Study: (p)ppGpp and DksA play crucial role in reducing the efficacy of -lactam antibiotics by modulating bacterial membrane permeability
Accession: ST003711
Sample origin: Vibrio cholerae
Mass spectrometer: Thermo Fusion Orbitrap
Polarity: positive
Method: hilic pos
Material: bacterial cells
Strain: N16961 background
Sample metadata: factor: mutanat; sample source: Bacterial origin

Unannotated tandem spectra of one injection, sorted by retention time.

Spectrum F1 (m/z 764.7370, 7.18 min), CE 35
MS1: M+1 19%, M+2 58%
#MZ;INTENSITY
176.8760;100.0
372.8307;27.8
470.8081;7.7
178.8740;3.6

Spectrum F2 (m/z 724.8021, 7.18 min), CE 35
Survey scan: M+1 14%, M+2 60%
#MZ;INTENSITY
136.9407;100.0
234.9180;88.3
332.8952;85.6
176.8758;72.9
178.8742;21.8
430.8736;11.9
526.4032;4.5
611.0338;4.4
177.9822;4.3
663.1448;4.3
375.8005;4.2
241.9756;4.1
81.0232;4.1
170.9641;4.0
263.2571;4.0
50.0220;3.8
198.9988;3.7
167.0630;3.7

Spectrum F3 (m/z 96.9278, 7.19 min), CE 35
#MZ;INTENSITY
96.9282;100.0
73.5995;14.2
63.8459;13.3
54.7986;12.6
60.8993;12.5

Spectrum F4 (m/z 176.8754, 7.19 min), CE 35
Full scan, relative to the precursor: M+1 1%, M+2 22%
#MZ;INTENSITY
176.8760;100.0
94.9299;1.1

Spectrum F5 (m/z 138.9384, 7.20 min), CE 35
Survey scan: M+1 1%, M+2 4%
#MZ;INTENSITY
94.9301;100.0
69.0337;11.9
79.1046;4.2
115.0988;4.0
103.0678;3.9
115.0927;3.9
77.8831;3.8
67.8886;3.6

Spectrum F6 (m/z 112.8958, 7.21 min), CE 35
#MZ;INTENSITY
112.8961;100.0
72.0811;93.8
110.1164;52.5
86.1043;52.1
87.8630;50.0

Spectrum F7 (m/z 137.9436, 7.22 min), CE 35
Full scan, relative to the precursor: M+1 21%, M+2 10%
#MZ;INTENSITY
115.9560;100.0
56.0134;90.5
84.0953;86.7
82.8919;85.0
74.0889;81.2

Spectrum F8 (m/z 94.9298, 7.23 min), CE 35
#MZ;INTENSITY
94.9299;100.0
74.5680;35.6
55.1313;33.2
67.1686;33.1
65.1711;31.6
91.9018;31.5
54.1712;30.7

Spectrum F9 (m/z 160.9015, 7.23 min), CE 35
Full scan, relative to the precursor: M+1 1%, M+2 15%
#MZ;INTENSITY
160.9020;100.0
78.9561;19.8
64.0973;3.8
88.0591;3.7

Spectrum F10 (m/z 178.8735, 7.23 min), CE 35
#MZ;INTENSITY
96.9221;100.0
88.0219;97.6
97.8567;39.4
153.1682;36.6

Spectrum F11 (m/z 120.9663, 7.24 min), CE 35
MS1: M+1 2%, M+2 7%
#MZ;INTENSITY
62.9820;100.0
98.5739;36.6
54.5567;35.5
56.6680;34.5
67.6718;33.9
85.1151;33.0
93.4223;32.6
64.1434;32.5
57.1027;30.5

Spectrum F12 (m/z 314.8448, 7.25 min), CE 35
#MZ;INTENSITY
146.9259;100.0
55.0008;85.5
240.1238;81.9
207.7623;77.5
232.0465;77.2
70.0361;76.8
145.8990;76.6
82.0920;75.2
